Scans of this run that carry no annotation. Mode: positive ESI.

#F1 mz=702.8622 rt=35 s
Mass height
90.9771 56
158.9639 64
226.9512 100
362.9256 15

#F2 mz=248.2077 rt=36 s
Mass height
114.1028 12
118.0864 100
131.1291 98

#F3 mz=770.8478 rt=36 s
Mass height
90.9771 60
158.9639 71
206.0460 5
226.9513 100
362.9259 15
430.9106 4

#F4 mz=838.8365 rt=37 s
Mass height
84.0560 5
90.9769 37
158.9637 59
176.0693 6
206.0456 9
218.8094 6
226.9514 100
362.9266 17
430.9140 15
574.5019 7
706.5219 6

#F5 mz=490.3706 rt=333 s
Mass height
86.0970 5
104.1073 100
132.1020 21
490.3732 97

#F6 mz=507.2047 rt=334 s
Mass height
215.0747 4
217.0897 42
231.0688 5
233.0852 6
235.1010 5
273.0793 100
291.0896 32
314.1071 8

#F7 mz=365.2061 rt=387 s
Mass height
77.9694 1
82.1108 1
89.9689 1
90.9771 1
116.9925 2
172.0466 2
173.0548 11
201.0495 2
305.2461 1
347.1955 9
347.2568 5
365.2060 100

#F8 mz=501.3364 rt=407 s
Mass height
79.0547 17
81.0704 22
91.0547 19
93.0703 19
95.0858 12
105.0701 18
107.0860 10
119.0857 12
121.1014 9
129.0698 10
131.0855 15
133.1016 7
143.0855 11
145.1009 13
155.0857 13
157.1013 14
159.1173 7
169.1010 15
171.1172 9
181.1008 12
183.1166 9
185.1325 8
193.1013 11
195.1171 12
197.1329 7
205.1012 11
207.1175 9
217.1016 10
219.1165 18
221.1327 13
231.1163 12
233.1324 13
235.1487 8
257.1322 9
425.3183 23
501.3355 100

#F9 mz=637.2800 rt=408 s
Mass height
96.9576 12
136.9517 13
154.9625 89
172.9733 20
195.9895 5
637.2803 100

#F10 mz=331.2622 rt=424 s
Mass height
79.0546 17
81.0704 26
83.0862 10
90.9771 10
91.0547 78
93.0703 16
95.0859 14
105.0702 54
107.0859 10
117.0700 19
119.0856 43
121.1013 14
129.0698 15
131.0855 46
133.1009 34
141.0692 11
145.1012 36
147.1166 10
159.1171 18
161.1327 18
169.1015 27
171.1168 11
175.1483 18
183.1169 19
187.1122 11
189.1638 9
197.1323 12
201.1271 10
203.1792 14
211.1476 16
215.1796 9
217.1951 10
295.2413 12
309.8232 11
313.2518 18
331.2616 100

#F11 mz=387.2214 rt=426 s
Mass height
99.0902 6
240.1360 6
260.9800 6
369.2099 100
387.2225 21

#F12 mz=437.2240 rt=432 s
Mass height
317.1784 100
335.1890 13
358.2045 5
391.2150 5

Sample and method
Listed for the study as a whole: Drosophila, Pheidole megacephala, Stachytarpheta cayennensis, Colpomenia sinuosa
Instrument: Q Exactive
This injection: material: insect; extract: methanol-water (4:1); method: C18 reverse phase, positive mode, Q Exactive; latitude and longitude as deposited: 21.64 N, 158.07 W
Study: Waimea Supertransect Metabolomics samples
